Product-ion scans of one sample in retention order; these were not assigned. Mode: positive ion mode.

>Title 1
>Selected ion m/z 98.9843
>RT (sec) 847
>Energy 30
98.9844:999;
83.0861:14;
82.0289:7;
81.0706:8;
71.0498:11;
70.0656:9;
69.0341:6;
58.0298:8;
55.0551:13;
51.9355:6

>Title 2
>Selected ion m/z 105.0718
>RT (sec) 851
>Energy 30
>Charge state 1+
105.0706:248;
91.0567:999;
90.0604:74;
73.0461:553;
72.0497:49;
60.0818:417;
58.0663:54;
53.0397:60

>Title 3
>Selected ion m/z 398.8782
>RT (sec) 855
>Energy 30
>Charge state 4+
1202.1224:46;
1176.1063:66;
1175.0674:97;
1063.9735:83;
1062.9493:150;
951.8391:42;
950.8372:84;
671.1217:45;
658.1218:79;
657.6097:67;
602.0579:110;
601.5526:149;
545.9879:67;
545.4921:88;
141.1453:61;
140.1429:999

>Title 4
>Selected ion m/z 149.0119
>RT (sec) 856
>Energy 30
121.0289:429;
105.0347:512;
84.9604:999

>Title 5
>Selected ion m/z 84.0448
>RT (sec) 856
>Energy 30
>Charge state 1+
84.0453:999;
71.9530:9;
56.0502:199;
55.0552:121

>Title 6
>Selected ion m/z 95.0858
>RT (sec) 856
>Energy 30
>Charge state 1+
95.0860:999;
93.0698:124;
67.0550:791;
55.0551:218;
53.0394:131

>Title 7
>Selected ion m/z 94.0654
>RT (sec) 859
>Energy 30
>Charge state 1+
94.0656:999;
91.0551:37;
89.1162:19;
67.0551:82;
61.0292:51;
53.0397:43

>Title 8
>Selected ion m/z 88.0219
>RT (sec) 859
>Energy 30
72.9988:146;
70.0661:999;
69.0707:80;
60.0818:57;
56.0505:55

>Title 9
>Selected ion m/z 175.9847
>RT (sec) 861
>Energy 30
161.9690:68;
149.0230:45;
143.9588:53;
132.9671:110;
131.0361:44;
130.0325:924;
117.9799:267;
116.9716:140;
115.9643:162;
114.9570:292;
88.0221:999;
84.9603:91

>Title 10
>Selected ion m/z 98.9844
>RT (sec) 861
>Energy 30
98.9844:999;
83.0861:11;
71.0498:14;
55.0551:8

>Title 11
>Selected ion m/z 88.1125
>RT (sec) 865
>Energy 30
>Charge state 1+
72.9986:154;
70.0662:999;
69.9123:57;
60.0818:71

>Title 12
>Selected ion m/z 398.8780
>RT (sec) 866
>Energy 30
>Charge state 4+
1203.1113:45;
1202.1224:45;
1176.1063:85;
1175.0795:104;
1063.9567:102;
1062.9559:149;
951.8391:45;
950.8372:90;
658.1207:120;
657.6248:118;
602.5627:56;
602.0551:197;
601.5495:123;
545.9999:77;
545.4871:101;
141.1469:70;
140.1440:999

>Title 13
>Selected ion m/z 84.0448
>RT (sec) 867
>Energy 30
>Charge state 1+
84.0453:999;
71.9530:14;
56.9655:8;
56.0506:195;
55.0551:131

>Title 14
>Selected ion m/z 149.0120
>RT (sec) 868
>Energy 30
118.8452:202;
84.9605:999;
77.0871:183

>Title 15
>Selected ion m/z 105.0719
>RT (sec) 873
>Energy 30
105.0704:143;
91.0567:999;
73.0466:518;
60.0818:245;
58.0659:57

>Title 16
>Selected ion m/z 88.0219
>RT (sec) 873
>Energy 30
72.9987:136;
70.0661:999;
69.0707:91;
60.0818:63;
56.0502:75

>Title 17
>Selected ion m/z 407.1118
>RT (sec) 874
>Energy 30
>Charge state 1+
389.1042:91;
388.1235:46;
334.0802:117;
333.0754:999;
289.0870:85;
58.0659:41

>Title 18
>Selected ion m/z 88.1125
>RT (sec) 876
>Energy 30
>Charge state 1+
72.9988:171;
70.0662:999;
69.9095:58;
60.0817:71;
56.0506:43

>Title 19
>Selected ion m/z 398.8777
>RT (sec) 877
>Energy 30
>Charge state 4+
1202.1224:54;
1176.1062:82;
1175.0741:98;
1063.9734:82;
1062.9532:138;
951.8391:71;
950.8372:100;
923.8402:47;
658.1218:71;
657.6257:84;
615.0714:54;
614.5652:44;
602.5627:46;
602.0574:130;
601.5499:195;
545.9999:57;
545.4921:102;
485.4574:50;
485.1228:45;
213.0554:306;
141.1469:78;
140.1427:999

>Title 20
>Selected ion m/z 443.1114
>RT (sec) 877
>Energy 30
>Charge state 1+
443.1096:221;
425.1001:201;
334.0807:136;
333.0753:999;
137.0232:305

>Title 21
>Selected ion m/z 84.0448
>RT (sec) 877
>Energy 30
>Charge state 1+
84.0453:999;
56.0502:218;
55.0551:138

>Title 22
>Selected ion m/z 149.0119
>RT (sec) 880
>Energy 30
121.0289:320;
110.0630:208;
84.9604:999;
72.9201:192;
68.0983:184

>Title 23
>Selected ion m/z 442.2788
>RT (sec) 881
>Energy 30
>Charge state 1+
351.1817:215;
333.0758:131;
306.0832:40;
296.1197:93;
295.1170:999;
267.1221:136;
219.1746:127;
149.0594:100;
147.0652:189;
121.0289:42;
107.0494:69

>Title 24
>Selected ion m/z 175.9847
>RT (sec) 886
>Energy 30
161.9689:78;
143.9588:55;
132.9669:152;
131.0357:55;
130.0325:911;
117.9799:270;
116.9727:159;
115.9643:195;
114.9570:352;
88.0221:999;
84.9605:75

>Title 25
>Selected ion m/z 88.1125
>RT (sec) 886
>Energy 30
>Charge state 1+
72.9987:165;
70.0661:999;
69.0706:44;
60.0817:51;
56.0506:62

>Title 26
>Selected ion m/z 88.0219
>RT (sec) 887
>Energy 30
72.9987:175;
70.0661:999;
69.0707:81;
60.0817:59;
56.0505:62

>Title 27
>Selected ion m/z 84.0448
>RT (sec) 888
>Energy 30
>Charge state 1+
84.0453:999;
71.9524:10;
69.8940:28;
56.0502:180;
55.0552:141;
53.0394:8

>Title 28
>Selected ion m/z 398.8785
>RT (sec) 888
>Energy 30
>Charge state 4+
1176.1063:80;
1175.1123:76;
1063.9735:68;
1062.9492:118;
951.8391:53;
950.8372:86;
923.8403:50;
658.1218:83;
657.6097:105;
602.0580:108;
601.5519:151;
545.4921:52;
141.1453:70;
140.1430:999;
121.0276:105

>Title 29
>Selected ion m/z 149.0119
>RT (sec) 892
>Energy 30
121.0289:285;
94.9860:152;
84.9605:999;
71.0703:361

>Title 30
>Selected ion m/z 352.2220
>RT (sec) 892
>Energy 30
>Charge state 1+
248.1728:46;
247.1709:999;
219.1748:175;
173.1328:48;
123.0815:54;
121.1022:44;
109.1013:58;
97.0653:48;
69.0706:48;
57.0708:42

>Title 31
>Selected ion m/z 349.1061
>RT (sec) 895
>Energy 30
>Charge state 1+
349.1060:219;
332.0977:113;
331.0951:999;
307.0968:82;
289.0853:221

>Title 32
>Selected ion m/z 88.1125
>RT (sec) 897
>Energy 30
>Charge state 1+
72.9987:165;
70.0661:999;
60.0817:58;
56.0504:78

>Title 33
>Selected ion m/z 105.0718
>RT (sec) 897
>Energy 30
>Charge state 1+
91.0567:999;
90.0604:92;
73.0461:534;
72.0497:48;
60.0818:338;
58.0659:69;
53.0394:47

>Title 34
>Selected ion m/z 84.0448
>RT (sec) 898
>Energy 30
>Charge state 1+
84.0453:999;
71.9530:8;
56.9659:10;
56.0502:195;
55.0551:163

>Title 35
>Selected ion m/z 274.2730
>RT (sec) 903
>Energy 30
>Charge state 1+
274.2724:999;
256.2090:43;
221.9364:16;
221.1171:20;
123.1165:37;
121.1022:22;
113.0966:13;
111.0809:18;
109.1013:47;
97.1016:25;
95.0862:31;
88.0769:20;
83.0861:27;
81.0706:14;
71.9501:21;
71.0862:40;
70.8865:16;
69.0706:29;
62.0919:18;
57.0708:32

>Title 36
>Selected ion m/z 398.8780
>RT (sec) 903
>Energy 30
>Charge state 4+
1451.6235:40;
1349.5942:56;
1202.0829:70;
1176.0680:106;
1175.0741:104;
1063.9735:120;
1062.9490:187;
951.8391:72;
950.8372:116;
923.8137:63;
658.1218:56;
657.6097:137;
602.0518:186;
601.5540:125;
545.9879:84;
545.4921:77;
262.9921:45;
141.1469:106;
140.1429:999

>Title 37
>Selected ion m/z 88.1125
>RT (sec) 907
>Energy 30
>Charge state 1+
72.9986:129;
70.0661:999;
69.0706:40;
60.0817:68;
56.0502:65

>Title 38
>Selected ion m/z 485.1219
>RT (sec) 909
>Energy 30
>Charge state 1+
485.1229:43;
410.1126:254;
409.1066:999;
333.0760:91;
179.0332:47;
121.0288:146;
58.0659:50

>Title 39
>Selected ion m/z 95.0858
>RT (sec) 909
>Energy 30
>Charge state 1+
95.0862:999;
67.0551:788;
61.9100:98;
56.0191:113;
55.0551:147

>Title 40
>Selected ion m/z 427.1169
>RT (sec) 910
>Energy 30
427.1183:562;
410.1120:86;
409.1058:526;
334.0801:54;
333.0748:419;
122.0325:41;
121.0288:999

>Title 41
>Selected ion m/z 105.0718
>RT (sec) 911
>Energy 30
105.0704:128;
91.0568:999;
90.0604:72;
86.8673:40;
73.0461:505;
72.9378:58;
60.0819:262

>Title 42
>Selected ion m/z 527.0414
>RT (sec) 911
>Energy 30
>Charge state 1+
513.0592:45;
509.1250:71;
500.0521:61;
499.0479:577;
487.0337:45;
485.1026:45;
482.0366:41;
481.0403:188;
473.0704:256;
470.0394:114;
469.0321:553;
467.0957:104;
456.0639:166;
455.0596:999;
410.1125:106;
409.1069:480;
89.0604:47;
87.0442:42

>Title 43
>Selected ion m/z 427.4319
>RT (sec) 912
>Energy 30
410.1118:104;
409.1057:511;
334.0800:60;
333.0748:423;
122.0313:44;
121.0288:999

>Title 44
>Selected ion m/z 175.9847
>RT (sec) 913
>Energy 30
161.9690:98;
149.0228:48;
143.9589:79;
132.9669:157;
131.0362:54;
130.0324:919;
117.9798:357;
116.9728:206;
115.9642:204;
114.9570:404;
88.0221:999;
84.9603:78;
74.9385:48

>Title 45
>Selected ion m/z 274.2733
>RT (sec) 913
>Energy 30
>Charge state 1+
274.2724:999;
256.2635:30;
221.1171:17;
211.2063:18;
193.1236:38;
183.1377:18;
165.1630:28;
144.9353:18;
139.1127:23;
137.1328:16;
125.0965:20;
123.1178:44;
121.1009:19;
113.0601:25;
111.0809:24;
109.1013:78;
107.0858:18;
101.0602:22;
97.1016:39;
95.0862:58;
85.1017:29;
83.0861:26;
81.0706:29;
79.9877:20;
71.0862:48;
69.0706:36;
57.0708:40

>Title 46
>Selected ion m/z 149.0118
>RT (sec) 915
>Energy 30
84.9603:999;
82.0493:178

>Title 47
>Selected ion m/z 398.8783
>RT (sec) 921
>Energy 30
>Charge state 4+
1268.0441:54;
1203.1113:79;
1176.0681:69;
1175.0741:112;
1089.9839:59;
1063.9735:94;
1062.9539:180;
951.8391:58;
950.8372:96;
838.8223:50;
658.6185:67;
658.1218:90;
657.6097:54;
602.0580:120;
601.5540:76;
545.5042:54;
259.1672:74;
141.1469:90;
140.1430:999;
111.0442:57

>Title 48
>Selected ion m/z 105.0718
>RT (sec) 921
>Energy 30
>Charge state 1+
105.0704:117;
91.0567:999;
90.0604:53;
73.0461:438;
69.8952:205;
60.0817:254;
58.0659:73;
53.0394:42

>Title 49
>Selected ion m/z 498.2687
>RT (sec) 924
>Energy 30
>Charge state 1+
324.1163:71;
323.1114:850;
295.1168:62;
219.1746:45;
205.1226:50;
204.0596:49;
203.0539:979;
175.0607:85;
149.0591:493;
108.0529:52;
107.0499:999;
83.0495:46;
58.0659:47;
57.0708:132

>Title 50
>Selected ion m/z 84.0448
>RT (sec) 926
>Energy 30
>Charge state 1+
84.0453:999;
70.0439:35;
56.0506:219;
55.0552:131

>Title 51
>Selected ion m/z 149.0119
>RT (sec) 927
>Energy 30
121.0289:345;
116.0804:193;
84.9605:999

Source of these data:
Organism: Homo sapiens
MS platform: Agilent 6545 QTOF
Material: breast cancer cells
Strain: MDA-MB-231
Genotype: KDM2B knockdown (shKDM2B)
Extract: 80% methanol
Sample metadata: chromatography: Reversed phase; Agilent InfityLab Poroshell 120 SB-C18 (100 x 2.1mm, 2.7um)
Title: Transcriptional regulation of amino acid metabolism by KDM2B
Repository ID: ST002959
